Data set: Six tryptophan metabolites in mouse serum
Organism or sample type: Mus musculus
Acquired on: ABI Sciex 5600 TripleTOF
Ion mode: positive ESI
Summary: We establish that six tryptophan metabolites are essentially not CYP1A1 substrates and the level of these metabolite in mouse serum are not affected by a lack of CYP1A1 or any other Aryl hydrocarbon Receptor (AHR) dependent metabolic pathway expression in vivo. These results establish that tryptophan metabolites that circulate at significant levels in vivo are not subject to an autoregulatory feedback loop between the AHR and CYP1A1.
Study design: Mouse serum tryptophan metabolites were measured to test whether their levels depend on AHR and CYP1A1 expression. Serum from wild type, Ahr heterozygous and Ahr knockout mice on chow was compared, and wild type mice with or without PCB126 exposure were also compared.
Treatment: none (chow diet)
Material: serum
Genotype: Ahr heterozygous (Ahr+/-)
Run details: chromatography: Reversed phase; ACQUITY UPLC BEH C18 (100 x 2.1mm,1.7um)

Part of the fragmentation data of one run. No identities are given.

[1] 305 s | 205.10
```text
188.0749 100
146.0635 88
186.9674 78
115.0573 78
130.0663 71
91.0538 70
118.0645 68
77.0408 64
149.0253 51
130.9233 48
117.0562 45
145.9150 38
103.0553 32
65.0393 25
131.9736 24
72.9353 18
```

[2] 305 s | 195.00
```text
149.0770 100
177.0918 69
91.0547 27
163.0763 26
121.0797 18
108.0495 12
```

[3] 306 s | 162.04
```text
73.0279 100
105.0337 94
77.0379 44
116.0700 31
134.0558 16
70.0649 12
126.0601 2
```

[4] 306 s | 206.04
```text
73.0292 100
119.0530 39
119.0731 39
53.9414 13
```

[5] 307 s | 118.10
```text
58.0655 100
72.9363 43
59.0731 27
71.9281 13
89.9397 12
55.9336 9
76.9318 7
```

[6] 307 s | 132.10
```text
77.0385 100
90.9023 48
51.0235 42
105.0355 24
104.0503 19
72.9373 17
50.0161 12
71.9276 6
90.9407 6
86.0954 6
114.0503 5
103.9594 4
73.9379 4
78.0364 4
55.9328 3
62.9310 3
```

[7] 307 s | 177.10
```text
149.0204 100
72.9377 30
94.9000 29
149.0330 22
77.0364 16
65.0336 14
55.9350 13
117.9329 13
158.9599 11
72.9317 10
117.0310 6
```

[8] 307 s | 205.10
```text
146.0600 100
188.0709 60
186.9726 49
149.0258 44
115.0527 43
117.0600 34
118.0634 32
130.9252 27
132.0466 18
160.0942 15
151.0751 15
132.0799 14
130.0631 14
91.0565 11
161.0556 10
143.0788 10
131.9590 9
115.0598 9
144.0742 5
118.0699 4
95.0796 4
65.0427 3
```

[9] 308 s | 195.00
```text
163.0737 100
149.0770 77
89.0566 30
177.0882 25
67.0525 15
149.0673 15
107.0680 13
177.0712 8
93.0657 6
77.0401 5
```

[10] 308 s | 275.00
```text
189.9918 100
```

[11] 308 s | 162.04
```text
73.0275 100
105.0360 49
116.0733 29
77.0394 25
134.0650 17
70.0653 11
144.0651 4
57.9315 3
51.0203 3
```

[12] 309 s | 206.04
```text
187.9781 100
122.9716 61
105.0309 56
176.0689 48
130.0617 21
125.9637 20
```

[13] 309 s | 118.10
```text
58.0649 100
72.9370 48
59.0726 33
71.9274 17
76.9313 8
55.9345 8
59.9316 4
72.0820 4
89.9416 4
56.0486 4
89.9508 3
```

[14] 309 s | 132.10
```text
77.0394 100
51.0225 29
90.9027 29
105.0347 25
104.0483 23
50.0157 12
72.9360 7
62.9283 7
55.9374 5
71.9300 5
89.9389 4
103.9559 4
73.9375 4
113.9567 3
72.9296 2
```

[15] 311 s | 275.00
```text
275.1471 100
274.2783 2
```

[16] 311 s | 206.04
```text
187.9832 100
147.9872 35
78.0439 34
124.0838 32
152.0788 24
119.0747 21
189.0617 13
```

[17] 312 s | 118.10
```text
58.0648 100
72.9375 38
59.0730 22
71.9305 14
89.9398 12
55.9351 11
76.9277 5
```

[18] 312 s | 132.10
```text
77.0385 100
51.0224 38
90.9032 28
104.0475 23
105.0329 16
50.0159 11
72.9373 9
86.0938 6
62.9298 3
89.9427 3
55.9340 3
72.9284 2
90.9408 2
71.9274 2
```

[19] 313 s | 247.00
```text
218.0882 100
219.0849 74
130.0269 71
172.8656 53
205.9911 26
128.8754 20
229.1536 20
220.0658 20
202.0731 19
201.1216 13
85.0300 12
161.0826 11
```

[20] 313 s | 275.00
```text
275.1460 100
275.0486 1
274.2871 1
274.2723 1
```

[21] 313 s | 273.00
```text
209.0494 100
190.0130 46
190.9862 35
190.9998 35
185.0640 34
164.8731 32
161.9823 32
162.9863 11
```

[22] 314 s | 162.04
```text
73.0283 100
116.0711 47
116.0521 11
70.0678 5
```

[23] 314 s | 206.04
```text
73.0280 100
144.0735 70
160.0426 37
```

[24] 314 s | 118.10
```text
58.0649 100
72.9362 50
59.0723 37
71.9303 22
55.9338 21
89.9393 20
76.9341 6
59.9313 5
```

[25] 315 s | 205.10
```text
186.9717 100
146.0611 96
188.0714 60
118.0638 50
144.0854 40
117.0606 38
131.9657 20
114.9659 19
95.0845 17
72.9390 15
123.0859 15
115.0570 14
151.0797 11
91.0566 8
149.0198 8
55.9314 7
```

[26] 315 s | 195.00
```text
152.0528 100
151.0528 78
167.0627 72
120.0796 35
163.0778 30
91.0553 30
136.0466 28
177.1043 21
149.0703 19
140.0543 19
131.0851 18
89.0374 7
```

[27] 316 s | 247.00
```text
85.0276 100
86.0314 45
188.1017 38
219.0940 30
218.0835 29
145.1103 22
205.9852 17
229.0741 17
217.0703 12
60.0825 10
85.0656 10
130.0318 9
165.0645 8
132.0525 5
```

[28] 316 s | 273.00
```text
232.0163 100
209.0455 63
192.9812 46
190.9883 45
162.9900 42
133.0503 38
232.0056 33
161.9860 14
```

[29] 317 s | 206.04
```text
91.0567 100
73.0338 36
73.0259 24
131.9844 16
```

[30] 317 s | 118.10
```text
58.0653 100
72.9369 46
59.0725 21
71.9287 20
89.9390 15
55.9352 13
59.9301 5
76.9300 4
74.0633 3
100.9443 2
```

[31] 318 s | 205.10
```text
146.0607 100
130.0593 64
147.0605 50
186.9764 47
118.0637 36
188.0749 32
131.9657 25
130.9258 25
143.0678 23
170.0581 22
145.9178 21
115.0547 21
55.9330 18
149.0217 16
186.9642 15
77.0391 11
159.1127 11
147.0510 10
132.0485 10
158.9769 8
```

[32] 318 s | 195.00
```text
140.0474 100
163.0756 90
149.0962 86
167.0581 73
105.0671 72
131.0809 64
91.0552 47
149.0738 34
121.0655 31
77.0335 25
55.0519 10
```

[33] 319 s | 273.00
```text
185.9968 100
144.9582 83
232.0098 66
204.0146 49
100.9625 35
140.9805 31
100.9797 26
188.9541 24
161.9869 22
140.9578 20
56.9458 20
70.9570 7
69.9499 7
```

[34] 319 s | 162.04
```text
73.0283 100
116.0684 30
99.9711 7
72.9378 5
70.0661 3
```

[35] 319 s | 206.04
```text
132.0776 100
113.9744 70
176.0726 58
114.0889 23
```

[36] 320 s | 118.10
```text
58.0648 100
72.9358 47
59.0733 30
71.9301 28
89.9389 13
55.9336 13
59.9300 6
76.9329 5
89.9514 4
100.9392 4
100.9499 3
72.0801 2
```

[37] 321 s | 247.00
```text
219.1009 100
191.0653 53
228.8803 44
86.0991 36
158.0692 24
219.0829 21
165.0708 12
```

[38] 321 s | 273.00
```text
132.0654 100
144.9563 78
174.9748 76
188.9538 59
100.9392 58
100.9662 58
161.9878 18
```

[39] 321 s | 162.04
```text
73.0293 100
116.0689 36
55.9382 11
89.9364 10
144.0404 6
73.0523 6
133.0649 2
```

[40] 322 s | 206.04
```text
73.0294 100
160.0979 89
77.0383 41
```

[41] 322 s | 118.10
```text
58.0653 100
72.9370 57
55.9344 30
71.9306 29
59.0741 18
89.9399 16
72.0838 5
56.9440 4
98.9600 3
76.9321 3
```

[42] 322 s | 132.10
```text
77.0380 100
90.9031 72
51.0218 41
72.9381 30
104.0481 26
105.0375 19
89.9386 18
73.9393 13
55.9359 10
86.0942 9
50.0142 9
105.0279 5
90.0579 5
62.9287 5
71.9316 4
105.0498 4
72.0448 3
56.9334 3
```

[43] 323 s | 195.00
```text
177.0885 100
149.0978 100
91.0548 62
131.0885 37
159.0752 36
117.0635 31
77.0379 28
149.0831 26
115.0574 23
83.0467 19
131.0801 16
107.0812 15
95.0501 14
93.0691 14
149.0736 9
115.0510 8
```

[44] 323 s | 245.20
```text
175.9788 100
```

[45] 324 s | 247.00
```text
229.0457 100
220.0774 98
188.1013 91
149.0581 40
246.9969 26
172.8610 22
```

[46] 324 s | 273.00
```text
161.9805 100
58.0662 60
185.0501 53
81.0705 47
59.0688 30
124.1215 15
```

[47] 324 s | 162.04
```text
73.0279 100
116.0785 18
70.0631 9
82.0162 7
70.0701 5
98.9605 4
55.9333 3
```

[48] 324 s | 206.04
```text
188.0797 100
73.0287 31
```

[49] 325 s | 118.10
```text
58.0647 100
72.9373 46
59.0725 21
89.9392 20
71.9276 12
55.9319 11
72.0782 3
57.8925 3
58.9641 3
```

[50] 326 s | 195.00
```text
163.0760 100
149.0958 39
149.0748 34
105.0690 33
107.0474 26
177.0891 25
121.0698 23
103.0517 17
165.0728 16
77.0380 13
95.0474 12
132.0473 5
```

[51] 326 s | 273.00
```text
204.0223 100
255.0904 84
237.0754 81
58.0671 80
189.9845 72
243.1042 55
162.9869 45
59.0668 40
69.0711 29
```

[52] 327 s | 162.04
```text
73.0290 100
116.0692 49
102.9400 11
144.0690 10
103.0396 8
74.9386 7
57.9328 6
91.0538 5
84.9659 5
```

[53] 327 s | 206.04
```text
146.8901 100
187.9751 45
91.0491 16
```

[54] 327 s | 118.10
```text
58.0650 100
72.9371 67
71.9292 29
59.0724 24
89.9399 23
55.9336 15
76.9323 10
59.9305 9
59.0814 7
72.0828 4
57.8898 2
```

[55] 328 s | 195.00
```text
163.0781 100
136.0430 61
149.0854 48
149.0726 24
167.0832 17
93.0684 6
77.0414 6
```

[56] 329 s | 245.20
```text
227.0822 100
```

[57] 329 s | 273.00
```text
255.0246 100
238.0629 48
237.0143 48
164.8727 40
108.9714 33
55.0531 23
237.0052 16
```

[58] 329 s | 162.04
```text
73.0276 100
116.0698 22
146.0973 19
70.0625 13
57.9358 5
98.9572 5
126.9708 4
```

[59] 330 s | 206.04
```text
160.1175 100
177.0703 53
187.9764 41
89.9407 37
136.0761 35
70.0608 25
73.0315 13
88.0266 9
```

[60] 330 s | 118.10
```text
58.0660 100
72.9370 60
59.0725 28
71.9292 28
55.9340 23
89.9381 22
76.9319 4
56.9435 3
91.0566 2
```
